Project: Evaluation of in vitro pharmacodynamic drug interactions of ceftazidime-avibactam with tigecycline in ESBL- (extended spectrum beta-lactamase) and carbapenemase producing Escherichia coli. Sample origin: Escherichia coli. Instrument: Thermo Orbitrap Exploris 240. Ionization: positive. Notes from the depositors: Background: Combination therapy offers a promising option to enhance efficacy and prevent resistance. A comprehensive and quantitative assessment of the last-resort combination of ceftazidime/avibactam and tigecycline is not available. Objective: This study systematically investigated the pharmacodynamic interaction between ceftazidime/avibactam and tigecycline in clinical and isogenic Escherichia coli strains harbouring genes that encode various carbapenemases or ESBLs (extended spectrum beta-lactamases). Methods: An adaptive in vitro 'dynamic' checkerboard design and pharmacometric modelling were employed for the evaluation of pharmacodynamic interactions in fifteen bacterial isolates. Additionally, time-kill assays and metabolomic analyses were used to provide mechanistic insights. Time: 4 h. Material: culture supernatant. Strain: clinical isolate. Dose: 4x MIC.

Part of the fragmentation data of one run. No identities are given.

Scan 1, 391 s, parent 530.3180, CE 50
70.0652 76
72.0808 100
78.9293 36
86.0600 53
86.0964 84
171.0768 65
198.9058 40
212.0611 36
327.3942 36
362.9445 37
469.0315 39

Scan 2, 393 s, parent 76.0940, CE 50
58.0650 6
59.0676 100
60.0673 12
76.0941 83

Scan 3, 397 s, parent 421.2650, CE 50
60.9853 76
70.0650 100
167.1949 98
347.0369 87

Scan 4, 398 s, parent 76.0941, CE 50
59.0676 100
60.0673 13
76.0941 77

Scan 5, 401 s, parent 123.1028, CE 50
59.0676 23
76.0941 100

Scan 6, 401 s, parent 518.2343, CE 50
70.0651 83
118.0862 100
397.1029 79
409.1372 72

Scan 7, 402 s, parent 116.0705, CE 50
70.0650 100
116.0704 21

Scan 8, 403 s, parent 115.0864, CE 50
70.0650 100
115.0865 5

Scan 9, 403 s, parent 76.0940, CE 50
59.0676 100
60.0672 16
76.0941 80

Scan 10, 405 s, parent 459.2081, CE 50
68.2160 19
70.0650 100
89.6634 16
93.6374 13
101.2894 15
116.0709 60
184.8064 13
228.3849 14
228.4034 37
228.4561 14

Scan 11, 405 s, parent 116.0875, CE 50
70.0650 100

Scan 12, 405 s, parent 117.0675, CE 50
70.0650 28
71.0683 100
72.0807 4

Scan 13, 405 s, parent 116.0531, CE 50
70.0650 100

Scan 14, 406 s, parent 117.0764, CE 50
70.0650 27
71.0683 100
117.0741 25

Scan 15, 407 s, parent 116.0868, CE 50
70.0650 100

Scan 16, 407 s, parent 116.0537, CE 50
70.0650 100

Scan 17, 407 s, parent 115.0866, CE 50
70.0650 100

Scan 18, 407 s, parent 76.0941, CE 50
58.0651 5
59.0675 100
60.0672 12
76.0941 80

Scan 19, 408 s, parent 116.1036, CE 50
70.0650 100

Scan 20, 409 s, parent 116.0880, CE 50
70.0650 100

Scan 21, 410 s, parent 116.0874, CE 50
70.0650 100

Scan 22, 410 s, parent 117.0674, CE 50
70.0650 29
71.0683 100

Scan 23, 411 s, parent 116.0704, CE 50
70.0650 100
116.0705 21

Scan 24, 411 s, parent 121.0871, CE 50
74.0785 100
121.0872 18

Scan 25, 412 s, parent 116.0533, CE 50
70.0650 100

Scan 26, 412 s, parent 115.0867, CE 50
70.0650 100

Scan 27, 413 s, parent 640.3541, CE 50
72.0807 46
86.0967 100
185.1648 60
211.8576 20

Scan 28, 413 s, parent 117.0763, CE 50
70.0650 30
71.0683 100
117.0741 25

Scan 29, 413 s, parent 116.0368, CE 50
70.0650 100

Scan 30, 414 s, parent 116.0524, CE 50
70.0650 100

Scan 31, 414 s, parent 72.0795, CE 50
55.0542 100
57.0572 15
72.0807 89

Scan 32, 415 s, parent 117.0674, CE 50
70.0650 28
71.0683 100

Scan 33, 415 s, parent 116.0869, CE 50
70.0651 100

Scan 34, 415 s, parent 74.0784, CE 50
46.0645 2
52.9166 1
56.0494 5
57.0334 3
74.0785 100

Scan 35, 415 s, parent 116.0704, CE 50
70.0650 100
116.0705 22

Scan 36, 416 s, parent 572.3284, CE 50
70.0650 100
93.0451 7
116.0707 19
213.1234 46

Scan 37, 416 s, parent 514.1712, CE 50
70.0650 100
72.0807 59
84.0811 43
86.0966 54
136.8535 35
182.0894 47
194.0488 47
365.2012 47

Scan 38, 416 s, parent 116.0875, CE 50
70.0650 100

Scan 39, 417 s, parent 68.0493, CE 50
41.0386 4
68.0494 100

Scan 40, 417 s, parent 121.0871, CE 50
74.0785 100
121.0872 20

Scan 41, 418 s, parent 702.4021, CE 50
125.0025 81
252.7621 100
334.6592 92
578.8452 92

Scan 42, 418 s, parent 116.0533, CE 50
70.0650 100

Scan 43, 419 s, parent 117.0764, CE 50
70.0650 28
71.0683 100
117.0741 25

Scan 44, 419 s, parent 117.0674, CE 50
70.0650 30
71.0683 100

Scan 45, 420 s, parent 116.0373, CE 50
70.0650 100

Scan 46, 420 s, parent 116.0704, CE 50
70.0651 100
116.0705 22

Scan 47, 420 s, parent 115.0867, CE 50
70.0650 100

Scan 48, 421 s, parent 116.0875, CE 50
70.0650 100

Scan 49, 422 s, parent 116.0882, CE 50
70.0651 100

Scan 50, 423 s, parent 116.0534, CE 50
70.0651 100

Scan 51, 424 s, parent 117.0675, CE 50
70.0650 30
71.0683 100

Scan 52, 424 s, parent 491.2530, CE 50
69.0702 35
70.0651 100
213.1259 35
323.7772 36
346.0591 38
420.1473 44
438.4443 34

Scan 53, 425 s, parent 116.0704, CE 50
70.0650 100
116.0705 23

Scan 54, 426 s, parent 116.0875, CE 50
70.0650 100

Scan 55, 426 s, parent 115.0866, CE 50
70.0650 100

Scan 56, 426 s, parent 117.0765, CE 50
70.0651 27
71.0683 100
117.0741 25

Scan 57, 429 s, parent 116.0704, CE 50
70.0650 100
116.0705 21

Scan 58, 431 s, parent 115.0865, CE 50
70.0651 100
115.0866 4

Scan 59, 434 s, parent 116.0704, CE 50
70.0651 100
116.0706 21

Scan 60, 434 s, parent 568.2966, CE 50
65.4356 5
70.0650 39
102.3633 7
154.5099 6
228.4175 100
421.1957 7
451.8742 6

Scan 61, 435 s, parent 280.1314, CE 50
70.0650 100
71.0683 38

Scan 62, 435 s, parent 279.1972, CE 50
70.0650 100

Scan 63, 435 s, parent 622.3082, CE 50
70.0651 48
72.2378 16
228.4095 100
456.4561 14

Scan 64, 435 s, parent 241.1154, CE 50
70.0652 60
72.0807 78
82.0650 47
86.0964 41
128.0320 47
241.1177 100

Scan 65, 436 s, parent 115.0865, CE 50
70.0650 100
115.0866 4

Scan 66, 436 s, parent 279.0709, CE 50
70.0650 100

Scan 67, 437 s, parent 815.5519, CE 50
270.9942 93
573.5562 89
645.4738 100
670.4418 86

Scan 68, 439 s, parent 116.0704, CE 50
70.0650 100
116.0705 23

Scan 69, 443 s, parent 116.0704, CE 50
70.0650 100
116.0705 22

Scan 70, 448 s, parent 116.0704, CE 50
70.0650 100
116.0705 21

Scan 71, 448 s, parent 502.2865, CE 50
55.9531 57
70.0651 96
86.0965 100
482.1316 72

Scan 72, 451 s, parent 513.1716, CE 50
59.6394 11
228.4049 100
228.4365 47
295.0451 28

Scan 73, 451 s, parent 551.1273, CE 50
193.9981 10
251.0189 5
295.0456 100

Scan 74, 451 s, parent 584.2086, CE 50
68.9725 6
228.3945 16
228.4256 100
259.1447 6
